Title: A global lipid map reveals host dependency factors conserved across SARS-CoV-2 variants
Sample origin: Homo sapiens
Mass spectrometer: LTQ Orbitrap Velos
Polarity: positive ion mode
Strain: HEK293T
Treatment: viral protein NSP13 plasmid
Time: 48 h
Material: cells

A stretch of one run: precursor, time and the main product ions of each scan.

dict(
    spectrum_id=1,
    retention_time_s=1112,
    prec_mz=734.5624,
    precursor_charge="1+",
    peak_list={184.0326: 1.00, 185.0302: 0.26, 186.0415: 0.11}
)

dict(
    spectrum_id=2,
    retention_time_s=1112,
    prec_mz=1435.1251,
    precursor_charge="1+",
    peak_list={702.9996: 0.08, 703.6439: 0.51, 704.6005: 0.45, 732.5712: 0.81, 733.6010: 0.67, 746.7267: 0.07, 747.6349: 0.07, 915.5931: 0.88, 916.6495: 1.00}
)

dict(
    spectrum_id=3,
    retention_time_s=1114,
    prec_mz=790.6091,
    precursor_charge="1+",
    peak_list={184.0089: 1.00, 262.2493: 0.15, 524.4001: 0.12, 591.7573: 0.05, 603.6716: 0.04, 604.6395: 0.08, 605.6432: 0.37, 610.7211: 0.18, 628.7331: 0.10, 649.5817: 0.80, 731.5912: 0.05, 732.6107: 0.44, 747.3157: 0.04}
)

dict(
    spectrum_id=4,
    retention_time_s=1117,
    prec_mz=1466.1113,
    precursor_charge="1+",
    peak_list={732.6476: 0.67, 733.6526: 1.00, 734.6177: 0.52, 746.6222: 0.09, 747.6428: 0.13, 748.6322: 0.08, 916.7007: 0.05, 917.6907: 0.04, 1407.1844: 0.05}
)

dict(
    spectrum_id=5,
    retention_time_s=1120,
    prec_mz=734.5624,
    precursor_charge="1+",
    peak_list={184.0438: 1.00, 185.0335: 0.27, 186.0428: 0.12}
)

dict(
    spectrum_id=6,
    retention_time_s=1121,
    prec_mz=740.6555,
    peak_list={184.0143: 1.00, 185.0137: 0.27, 186.0203: 0.09, 599.4828: 0.09, 722.6403: 0.16}
)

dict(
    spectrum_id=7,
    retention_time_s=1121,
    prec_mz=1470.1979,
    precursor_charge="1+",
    peak_list={732.5585: 0.88, 737.9475: 0.08, 738.6954: 0.60, 746.5913: 0.10, 752.7036: 0.03, 914.6373: 0.10, 915.6472: 1.00}
)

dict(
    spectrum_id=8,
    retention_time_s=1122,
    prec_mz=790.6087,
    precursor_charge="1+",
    peak_list={183.9961: 1.00, 524.4053: 0.18, 605.6491: 0.13, 649.4896: 0.16, 732.5487: 0.65}
)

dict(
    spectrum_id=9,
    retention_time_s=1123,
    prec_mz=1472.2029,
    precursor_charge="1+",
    peak_list={732.5762: 0.63, 733.5527: 0.85, 734.5757: 0.48, 738.6346: 0.45, 739.6368: 0.57, 740.6060: 0.33, 746.6190: 0.05, 747.6411: 0.08, 748.5558: 0.04, 753.7379: 0.03, 914.5450: 0.03, 915.6777: 0.55, 916.6453: 1.00, 917.5962: 0.53, 918.6560: 0.03}
)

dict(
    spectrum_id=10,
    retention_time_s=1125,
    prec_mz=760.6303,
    peak_list={146.9823: 0.03, 184.0740: 1.00, 185.0775: 0.23, 186.0783: 0.08, 577.5651: 0.37, 701.5580: 0.49, 760.6392: 0.11}
)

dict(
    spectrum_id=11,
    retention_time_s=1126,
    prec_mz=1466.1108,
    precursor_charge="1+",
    peak_list={732.5857: 0.65, 733.5818: 1.00, 734.5786: 0.53, 746.5802: 0.07, 747.5735: 0.16, 748.5503: 0.08, 916.6918: 0.06, 917.6199: 0.05, 1407.1864: 0.05}
)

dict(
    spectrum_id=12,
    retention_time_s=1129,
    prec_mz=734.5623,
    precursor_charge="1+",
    peak_list={184.0634: 1.00, 185.0528: 0.30, 186.0489: 0.12, 350.2372: 0.03, 482.3982: 0.07}
)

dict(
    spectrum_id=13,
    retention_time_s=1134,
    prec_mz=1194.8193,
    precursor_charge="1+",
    peak_list={563.2598: 0.20, 619.3063: 0.25, 675.3925: 0.41, 728.2188: 0.16, 729.2687: 0.58, 731.4579: 0.58, 784.4648: 0.39, 785.3367: 0.58, 786.0274: 0.04, 787.4381: 0.13, 840.8476: 1.00, 842.1238: 0.06, 843.5471: 0.09, 897.1350: 0.43, 899.6298: 0.12, 953.2948: 0.10}
)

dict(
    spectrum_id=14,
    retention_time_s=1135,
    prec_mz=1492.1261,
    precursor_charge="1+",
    peak_list={732.5838: 0.59, 733.5856: 0.93, 734.5398: 0.44, 746.6207: 0.06, 747.6546: 0.11, 748.6743: 0.06, 758.6066: 0.61, 759.6287: 1.00, 760.6169: 0.49, 772.7036: 0.09, 773.6360: 0.12, 774.7068: 0.09, 915.6997: 0.04, 916.6678: 0.05, 942.6516: 0.06, 943.6844: 0.05, 1432.4043: 0.03, 1433.2682: 0.09}
)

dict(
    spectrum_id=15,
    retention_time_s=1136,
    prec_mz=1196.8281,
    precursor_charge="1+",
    peak_list={205.1229: 0.08, 219.1751: 0.74, 220.1786: 0.31, 415.1759: 0.14, 416.1794: 0.14, 471.2376: 0.07, 563.2296: 0.73, 564.2328: 1.00, 565.2356: 0.48, 619.2906: 0.36, 620.2954: 0.65, 621.2983: 0.34, 675.3545: 0.32, 676.3583: 0.65, 677.3613: 0.44, 712.2848: 0.08, 730.2964: 0.13, 731.2993: 0.08, 731.4187: 0.29, 732.4214: 0.73, 733.4246: 0.58, 787.4763: 0.08, 788.4836: 0.28, 789.4858: 0.23, 844.5460: 0.21, 845.5482: 0.27, 900.6073: 0.20, 901.6118: 0.32}
)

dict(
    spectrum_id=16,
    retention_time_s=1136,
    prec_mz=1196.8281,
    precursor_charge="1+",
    peak_list={563.2732: 0.18, 564.3378: 0.15, 619.3298: 0.20, 620.3149: 0.21, 675.4230: 0.32, 676.3970: 0.44, 677.4160: 0.13, 728.6193: 0.21, 729.4445: 0.53, 730.3427: 0.56, 731.4313: 0.52, 732.4594: 0.60, 733.5209: 0.20, 784.7791: 0.29, 785.6602: 0.86, 786.4708: 0.67, 787.3536: 0.31, 788.4662: 0.18, 841.2035: 0.84, 842.3409: 1.00, 843.4187: 0.28, 844.5931: 0.14, 896.8065: 0.22, 897.5159: 0.19, 898.4158: 0.56, 899.5632: 0.12, 900.6691: 0.15, 954.4857: 0.14}
)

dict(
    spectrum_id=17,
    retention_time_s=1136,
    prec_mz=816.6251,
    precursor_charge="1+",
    peak_list={630.7175: 0.05, 631.5436: 0.17, 675.5170: 0.12, 757.6934: 0.05, 758.6570: 1.00}
)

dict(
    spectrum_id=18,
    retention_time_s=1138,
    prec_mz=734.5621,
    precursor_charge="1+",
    peak_list={184.0725: 1.00, 185.0796: 0.26, 186.0451: 0.11}
)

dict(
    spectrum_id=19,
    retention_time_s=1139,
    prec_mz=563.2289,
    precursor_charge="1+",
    peak_list={149.0391: 0.21, 159.0626: 0.22, 161.0195: 0.08, 171.0479: 0.17, 185.1449: 0.05, 187.0600: 0.03, 189.0838: 0.10, 201.0566: 0.25, 213.0538: 0.19, 219.0513: 0.08, 231.0825: 0.36, 249.0819: 0.42, 297.0453: 0.06, 307.1157: 0.06, 349.1476: 0.06, 367.1294: 0.07, 379.1673: 0.18, 397.1542: 0.33, 415.1754: 0.17, 457.1637: 1.00}
)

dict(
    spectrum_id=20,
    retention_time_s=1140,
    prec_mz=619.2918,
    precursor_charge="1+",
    peak_list={149.0307: 0.10, 159.0740: 0.08, 163.1265: 0.13, 171.0839: 0.08, 189.1187: 0.04, 201.1006: 0.11, 205.1260: 0.27, 213.0960: 0.09, 219.1294: 0.03, 231.1093: 0.17, 249.1371: 0.17, 257.2196: 0.03, 269.2079: 0.05, 287.2144: 0.12, 305.2095: 0.12, 349.2205: 0.06, 379.2084: 0.10, 397.2331: 0.21, 415.2659: 0.07, 435.2734: 0.05, 453.2880: 0.17, 457.2395: 1.00, 471.3039: 0.05, 513.3317: 0.31, 563.2905: 0.15}
)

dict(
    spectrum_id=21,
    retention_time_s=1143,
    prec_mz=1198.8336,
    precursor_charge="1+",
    peak_list={102.8997: 0.18, 112.0483: 0.23, 133.0826: 0.51, 136.8870: 0.19, 160.8307: 0.25, 164.0565: 0.21, 179.8317: 0.18, 219.1753: 0.33, 231.2448: 0.19, 299.9360: 0.21, 343.0057: 0.21, 361.4183: 0.20, 395.9774: 0.22, 442.1201: 0.26, 476.9162: 0.28, 519.3974: 0.21, 564.2274: 0.26, 565.2381: 0.43, 573.8026: 0.24, 679.7209: 0.21, 892.5143: 0.21, 920.5758: 0.23, 921.5868: 1.00, 1037.0197: 0.32, 1184.7632: 0.54}
)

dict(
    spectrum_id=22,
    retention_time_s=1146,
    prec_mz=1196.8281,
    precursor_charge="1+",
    peak_list={150.1906: 0.15, 184.0681: 0.16, 219.1761: 0.71, 220.1788: 0.29, 359.1870: 0.16, 416.1799: 0.15, 471.2401: 0.14, 563.2272: 0.75, 564.2316: 1.00, 565.2335: 0.53, 620.2970: 0.83, 621.3021: 0.49, 675.3561: 0.27, 676.3518: 0.61, 677.3640: 0.38, 724.2339: 0.14, 725.6190: 0.17, 730.3047: 0.24, 731.4239: 0.28, 732.4171: 0.79, 733.4265: 0.62, 788.4911: 0.23, 789.4927: 0.37, 845.5501: 0.25, 900.6234: 0.27, 901.6172: 0.40, 1022.1030: 0.19, 1069.0482: 0.15}
)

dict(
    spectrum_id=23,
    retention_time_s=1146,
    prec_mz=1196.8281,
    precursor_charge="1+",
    peak_list={563.2847: 0.18, 564.3114: 0.21, 619.4312: 0.18, 620.3892: 0.21, 621.4974: 0.12, 675.4912: 0.23, 676.4579: 0.52, 677.5230: 0.26, 728.3499: 0.12, 729.2718: 0.48, 730.2715: 0.78, 731.4116: 0.61, 732.5257: 0.79, 733.5511: 0.32, 784.6038: 0.14, 785.3687: 0.60, 786.3620: 1.00, 787.4009: 0.51, 788.5325: 0.15, 840.5631: 0.32, 841.5081: 0.52, 842.3810: 0.91, 843.3413: 0.56, 844.4426: 0.18, 896.7687: 0.19, 897.8538: 0.55, 898.6440: 0.29, 899.4588: 0.28}
)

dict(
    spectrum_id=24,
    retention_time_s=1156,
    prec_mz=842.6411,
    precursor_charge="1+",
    peak_list={184.0981: 0.04, 656.7791: 0.05, 657.5989: 0.31, 701.7036: 0.18, 741.4888: 0.04, 760.6854: 0.03, 782.7478: 0.08, 783.6419: 0.15, 784.7045: 1.00, 799.3832: 0.03}
)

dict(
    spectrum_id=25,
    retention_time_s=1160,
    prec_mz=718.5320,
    peak_list={575.5942: 0.10, 576.7228: 0.19, 577.6119: 1.00}
)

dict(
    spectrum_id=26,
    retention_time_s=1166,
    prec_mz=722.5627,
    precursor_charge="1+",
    peak_list={184.0744: 1.00, 185.0780: 0.27, 186.0788: 0.11, 722.5610: 0.05}
)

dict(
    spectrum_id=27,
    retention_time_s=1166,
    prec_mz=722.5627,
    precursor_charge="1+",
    peak_list={184.0870: 1.00, 185.0670: 0.28, 186.1077: 0.12, 598.5704: 0.10, 705.6331: 0.03}
)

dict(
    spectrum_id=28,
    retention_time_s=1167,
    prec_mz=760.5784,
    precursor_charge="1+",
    peak_list={184.0742: 1.00, 185.0778: 0.22, 186.0786: 0.08}
)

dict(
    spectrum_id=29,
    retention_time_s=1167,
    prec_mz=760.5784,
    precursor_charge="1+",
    peak_list={183.9971: 1.00, 184.9800: 0.22, 185.9767: 0.06, 701.5291: 0.05}
)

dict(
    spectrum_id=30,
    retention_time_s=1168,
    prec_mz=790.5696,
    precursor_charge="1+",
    peak_list={184.0304: 0.14, 605.7855: 1.00, 648.5477: 0.11, 649.5341: 0.08, 746.4010: 0.13, 747.4852: 0.04}
)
